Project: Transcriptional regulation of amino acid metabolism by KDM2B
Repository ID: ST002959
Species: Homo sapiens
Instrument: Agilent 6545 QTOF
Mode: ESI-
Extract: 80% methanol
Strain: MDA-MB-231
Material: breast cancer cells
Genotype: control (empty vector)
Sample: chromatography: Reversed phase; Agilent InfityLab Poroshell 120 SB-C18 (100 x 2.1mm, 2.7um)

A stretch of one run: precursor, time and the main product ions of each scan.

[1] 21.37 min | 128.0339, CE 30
128.0334 999
102.0733 205
84.0376 150

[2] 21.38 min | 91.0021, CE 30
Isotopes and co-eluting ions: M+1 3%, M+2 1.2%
79.7629 999
59.4541 939
80.4778 890
84.0566 879
50.1313 844
72.7487 827

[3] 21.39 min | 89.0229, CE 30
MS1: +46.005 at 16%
89.0227 999
60.9917 67
59.0126 57
72.9918 40
63.9442 28

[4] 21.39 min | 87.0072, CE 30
87.0070 999
52.4522 204
79.2586 186
76.7720 177
54.8677 174
52.3245 168

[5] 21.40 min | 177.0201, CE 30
101.0039 999
146.0247 237
175.0045 209
100.0071 112
133.0298 107
177.0201 86
141.8677 81
131.0143 67
78.9577 49
134.0249 26
174.0073 25
158.9251 25
132.0341 20
102.0068 15
92.9941 15
57.9965 14
112.9999 13
147.0289 12
87.0239 12
75.0070 11

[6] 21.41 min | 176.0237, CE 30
101.0039 999
146.0247 516
146.9598 339
100.0071 267
131.0138 85
145.0291 81
133.0299 77
78.9576 57
72.9917 46
174.0073 44
132.0341 37
75.0070 32
118.9651 31
147.9634 27
92.9941 23
158.9232 22
117.0345 20
130.0170 15
148.9637 13
104.0823 12
94.0985 10
113.0011 10
158.0244 10

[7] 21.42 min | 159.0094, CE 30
159.0088 999
101.0039 173
100.0071 81
130.9828 76
114.9866 19
102.9871 15
60.9357 10
128.0183 10
116.0026 8
139.9684 8
71.8889 8

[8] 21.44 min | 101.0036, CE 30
101.0038 999
57.0330 77
65.0914 51
53.9812 49

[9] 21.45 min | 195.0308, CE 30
160.8407 999
89.0036 59
116.9984 36
61.0088 34
193.0161 33
191.0002 31
130.9913 21
195.0306 20
75.0076 15
158.8454 13
92.9278 12
146.0246 12
162.8384 11

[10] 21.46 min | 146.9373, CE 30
102.9475 999
71.5881 539
101.0039 518
107.3120 352
98.2417 330
132.7914 320
95.7103 287
118.1971 280
136.3023 280

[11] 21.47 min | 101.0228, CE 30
57.0330 999
75.4209 627
59.7509 566

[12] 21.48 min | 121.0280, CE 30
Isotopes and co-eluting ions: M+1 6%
121.0284 999
108.0199 17
112.0534 15
59.9454 14
